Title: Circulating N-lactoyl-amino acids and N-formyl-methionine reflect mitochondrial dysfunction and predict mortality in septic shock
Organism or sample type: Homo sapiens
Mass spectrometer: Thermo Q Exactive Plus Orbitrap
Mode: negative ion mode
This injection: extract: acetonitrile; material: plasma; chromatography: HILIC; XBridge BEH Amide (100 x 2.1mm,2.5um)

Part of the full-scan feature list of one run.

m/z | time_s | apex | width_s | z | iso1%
263.044 | 149 | 2.3e5 | 9 | - | -
169.123 | 149 | 1.0e5 | 29 | - | -
182.989 | 149 | 7.6e4 | 16 | - | -
143.916 | 149 | 6.1e4 | 5 | - | -
187.024 | 150 | 3.4e5 | 10 | - | -
96.970 | 150 | 3.1e5 | 6 | - | -
353.073 | 150 | 1.4e5 | 9 | - | -
534.251 | 150 | 1.4e5 | 14 | 1 | 34
227.016 | 150 | 7.9e4 | 10 | - | -
265.041 | 150 | 6.9e4 | 9 | - | -
196.038 | 150 | 3.7e4 | 15 | - | -
512.269 | 152 | 7.2e5 | 10 | 1 | 25
145.051 | 152 | 5.0e5 | 10 | 1 | 8
227.067 | 152 | 2.4e5 | 9 | - | -
476.278 | 152 | 2.1e5 | 20 | 1 | 33
224.056 | 152 | 1.8e5 | 8 | - | -
258.044 | 152 | 1.7e5 | 11 | - | -
141.019 | 152 | 1.4e5 | 9 | - | -
246.981 | 152 | 1.4e5 | 11 | - | -
311.071 | 152 | 1.1e5 | 29 | - | -
427.180 | 152 | 7.1e4 | 10 | - | -
85.066 | 152 | 6.5e4 | 13 | - | -
699.342 | 152 | 5.8e4 | 18 | - | -
269.026 | 152 | 5.7e4 | 8 | - | -
168.067 | 152 | 5.4e4 | 15 | - | -
210.063 | 152 | 5.2e4 | 8 | - | -
249.024 | 152 | 5.2e4 | 8 | - | -
249.063 | 152 | 5.0e4 | 11 | - | -
125.072 | 152 | 4.5e4 | 8 | - | -
192.958 | 152 | 4.5e4 | 9 | - | -
226.054 | 152 | 4.4e4 | 14 | - | -
268.065 | 152 | 3.9e4 | 15 | - | -
343.140 | 152 | 3.8e4 | 19 | - | -
163.040 | 152 | 3.6e4 | 10 | - | -
256.059 | 152 | 3.5e4 | 14 | - | -
150.018 | 152 | 3.0e4 | 6 | - | -
196.994 | 153 | 5.0e5 | 10 | - | -
341.170 | 153 | 4.2e5 | 9 | 2 | 41
129.056 | 153 | 4.1e5 | 11 | - | -
92.035 | 153 | 3.6e5 | 91 | - | -
